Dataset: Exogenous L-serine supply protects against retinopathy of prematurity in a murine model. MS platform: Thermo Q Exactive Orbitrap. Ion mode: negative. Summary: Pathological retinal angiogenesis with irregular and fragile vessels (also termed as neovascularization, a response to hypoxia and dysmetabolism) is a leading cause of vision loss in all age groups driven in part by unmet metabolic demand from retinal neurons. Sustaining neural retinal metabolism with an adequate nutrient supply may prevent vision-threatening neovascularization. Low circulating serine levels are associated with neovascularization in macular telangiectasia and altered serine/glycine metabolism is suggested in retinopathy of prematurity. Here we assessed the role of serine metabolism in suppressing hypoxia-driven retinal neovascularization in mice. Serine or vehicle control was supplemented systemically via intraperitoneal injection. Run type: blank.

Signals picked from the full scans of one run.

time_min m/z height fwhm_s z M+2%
23.57 172.9983 2.2e4 19 - -
23.57 119.0394 1.6e4 21 - -
23.57 354.8330 7.9e3 75 - -
23.57 154.9125 7.4e3 7 - -
23.57 84.4539 6.8e3 39 - -
23.57 266.8793 6.7e3 68 - -
23.59 135.0289 1.6e4 5 - -
23.59 176.9279 1.2e4 35 - -
23.59 121.0198 7.3e3 18 - -
23.64 238.8996 1.5e4 156 - -
23.66 118.9924 1.6e4 12 - -
23.68 154.9132 7.0e3 8 - -
23.71 278.8923 6.5e3 106 - -
23.80 379.8287 6.5e3 10 - -
23.82 74.9925 7.5e3 28 - -
23.84 118.9925 1.5e4 23 - -
23.84 147.0285 6.7e3 43 - -
23.94 316.8769 1.6e4 165 - -
23.96 172.9152 3.1e4 29 - -
23.96 176.9279 1.5e4 23 - -
23.96 238.8876 1.1e4 179 - -
23.98 172.9278 2.0e4 226 - -
24.10 232.8947 8.6e3 57 - -
24.10 236.9518 7.4e3 110 - -
24.19 218.9750 8.8e3 32 - -
24.19 196.9350 7.8e3 61 - -
24.23 172.9983 2.8e4 37 - -
24.23 149.0456 7.3e3 19 - -
24.26 121.0198 7.7e3 18 - -
24.26 84.4544 6.9e3 26 - -
24.30 216.9176 8.3e3 35 - -
24.33 250.9052 2.0e4 300 - -
24.33 207.0109 6.3e3 48 - -
24.35 119.0395 1.7e4 54 - -
24.35 149.0455 8.3e3 10 - -
24.40 272.8822 1.7e4 201 - -
24.44 76.9812 1.5e4 73 - -
24.44 154.9814 1.5e4 41 - -
24.44 175.0612 7.8e3 24 - -
24.46 136.9352 1.8e4 81 - -
24.51 176.9279 1.6e4 19 - -
24.53 172.9161 3.2e4 6 - -
24.53 76.9568 1.3e4 7 - -
24.53 154.9118 1.2e4 7 - -
24.53 338.8591 1.1e4 146 - -
24.58 186.0772 1.0e4 25 - -
24.60 176.9279 1.8e4 18 - -
24.60 162.0659 8.1e3 52 - -
24.60 84.4541 7.2e3 12 - -
24.63 120.0190 3.8e4 44 - -
24.63 163.0612 2.6e4 37 - -
24.63 122.0346 2.6e4 25 - -
24.63 131.0350 2.5e4 25 - -
24.63 148.0503 2.3e4 51 - -
24.63 118.0397 1.5e4 24 - -
24.63 130.0397 1.4e4 39 - -
24.63 150.0659 1.4e4 54 - -
24.63 90.0086 1.0e4 40 - -
24.63 160.0502 9.2e3 15 - -
24.63 95.0238 8.8e3 25 - -
24.63 190.0721 8.4e3 24 - -
24.63 125.0343 8.4e3 15 - -
24.63 161.0455 6.8e3 19 - -
24.65 172.9151 3.6e4 8 - -
24.65 145.0506 2.5e4 39 - -
24.65 136.0503 2.2e4 50 - -
24.65 121.0506 2.1e4 39 - -
24.65 120.0554 1.6e4 30 - -
24.65 133.0506 1.5e4 25 - -
24.65 92.0242 1.5e4 52 - -
24.65 134.0346 1.4e4 39 - -
24.65 157.0506 1.3e4 19 - -
24.65 147.0663 1.1e4 29 - -
24.65 216.9206 1.0e4 68 - -
24.65 121.0394 1.0e4 18 - -
24.65 159.0663 9.9e3 39 - -
24.65 108.0190 9.7e3 23 - -
24.65 124.0503 9.5e3 40 - -
24.65 187.0612 9.4e3 14 - -
24.65 189.0770 9.1e3 15 - -
24.65 177.0768 7.8e3 32 - -
24.65 144.0553 6.5e3 22 - -
24.65 166.0609 6.5e3 24 - -
24.65 133.0393 6.4e3 22 - -
24.65 89.0133 6.3e3 10 - -
24.67 91.0290 2.3e4 54 - -
24.67 95.9844 1.1e4 56 - -
24.67 68.0129 1.0e4 12 - -
24.67 196.9351 9.8e3 79 - -
24.67 175.0612 8.5e3 14 - -
24.67 147.0284 7.0e3 17 - -
24.69 94.9631 3.6e4 8 - -
24.69 119.0387 1.6e4 14 - -
24.69 76.9808 1.4e4 14 - -
24.72 107.0431 1.4e4 59 - -
24.72 105.0445 1.3e4 40 - -
24.72 171.0664 1.2e4 28 - -
24.74 172.9162 3.4e4 7 - -
24.74 118.9927 1.5e4 7 - -
24.74 76.9569 1.3e4 7 - -
24.74 154.9120 1.3e4 6 - -
24.74 149.0456 8.2e3 19 - -
24.74 137.0343 7.5e3 25 - -
24.76 154.9813 1.6e4 15 - -
24.76 121.0198 7.3e3 10 - -
24.76 78.3642 6.7e3 15 - -
24.81 136.9351 2.1e4 28 - -
24.81 147.0284 9.0e3 18 - -
24.81 124.0060 8.5e3 48 - -
24.81 221.8065 6.5e3 111 - -
24.83 172.9152 3.9e4 8 - -
24.83 118.9919 1.7e4 72 - -
24.83 76.9564 1.5e4 10 - -
24.83 127.8960 1.1e4 14 - -
24.88 173.9606 8.5e3 50 - -
24.88 84.4555 7.4e3 18 - -
24.88 78.3642 6.9e3 7 - -
24.90 84.4548 6.9e3 39 - -
24.90 121.0198 6.7e3 16 - -
24.92 167.9857 8.9e3 41 - -
24.95 78.3642 6.8e3 37 - -
25.02 172.9152 4.1e4 7 - -
25.02 154.9108 1.7e4 8 - -
25.02 278.8804 7.6e3 196 - -
25.02 341.1947 6.4e3 76 - -
25.04 82.9529 2.1e4 246 - -
25.04 136.9350 1.7e4 7 - -
25.06 313.9299 1.9e4 164 - -
25.08 172.9972 3.4e4 12 - -
25.08 119.0390 1.8e4 12 - -
25.08 154.9806 1.8e4 43 - -
25.08 76.9809 1.6e4 43 - -
25.08 145.0506 1.4e4 19 - -
25.11 137.0262 2.5e4 703 1 -
25.11 176.9278 1.9e4 8 - -
25.13 154.9120 1.4e4 7 - -
25.15 76.9568 1.3e4 19 - -
25.18 136.9351 2.1e4 10 - -
25.20 147.0284 1.1e4 14 - -
25.22 148.9718 2.1e4 129 - -
25.25 192.9101 9.1e3 89 - -
25.25 232.8947 7.0e3 65 - -
25.27 120.0189 4.3e4 15 1 -
25.29 206.8361 9.2e3 65 - -
25.34 147.0284 9.9e3 7 - -
25.36 120.0189 3.8e4 7 - -
25.36 136.9351 2.2e4 18 - -
25.36 76.9813 1.2e4 19 - -
25.43 172.9156 3.8e4 27 - -
25.43 118.9921 1.7e4 58 - -
25.43 78.3642 6.4e3 53 - -
25.45 176.9278 2.2e4 16 - -
25.47 84.4546 7.2e3 34 - -
25.47 121.0198 6.4e3 14 - -
25.52 172.9980 3.5e4 18 - -
25.52 118.9927 1.3e4 10 - -
25.52 173.9605 1.0e4 25 - -
25.54 172.9163 3.1e4 8 - -
25.59 154.9121 1.4e4 10 - -
25.59 218.9750 1.2e4 80 - -
25.61 84.4546 6.9e3 18 - -
25.66 265.1469 7.4e3 40 - -
25.68 136.9351 2.2e4 12 - -
25.68 147.0284 8.3e3 22 - -
25.70 154.9108 1.8e4 27 - -
25.73 76.9564 1.5e4 15 - -
25.75 226.9493 1.6e4 95 - -
25.75 313.1636 7.6e3 117 - -
25.77 172.9157 3.9e4 7 - -
25.77 84.9500 9.9e3 23 - -
25.77 121.0198 6.6e3 10 - -
25.82 76.9812 1.6e4 38 - -
25.86 172.9983 3.5e4 29 - -
25.86 84.4561 7.4e3 11 - -
25.89 172.9144 2.5e4 15 - -
25.89 136.9351 1.9e4 11 - -
25.89 218.9751 1.3e4 36 - -
25.91 147.0105 6.3e3 154 - -
25.98 147.0284 8.6e3 15 - -
26.00 121.0198 7.1e3 28 - -
26.02 258.8807 1.5e4 45 - -
26.05 119.0391 1.7e4 63 - -
26.07 175.9604 7.2e3 75 - -
26.07 118.9408 7.2e3 7 - -
26.09 74.9926 8.2e3 15 - -
26.14 131.0349 1.4e4 16 - -
26.14 147.0285 8.0e3 23 - -
26.16 196.9350 1.1e4 43 - -
26.21 136.9351 2.2e4 22 - -
26.21 84.4542 7.3e3 43 - -
26.23 175.0612 9.1e3 12 - -
26.25 154.9818 1.4e4 14 - -
26.25 119.0397 1.4e4 14 - -
26.25 78.3640 6.9e3 37 - -
26.30 154.9108 1.9e4 26 - -
26.30 118.9920 1.8e4 16 - -
26.30 76.9564 1.6e4 31 - -
26.34 121.0197 7.1e3 8 - -
26.37 84.4532 7.2e3 8 - -
26.37 183.9987 6.8e3 47 - -
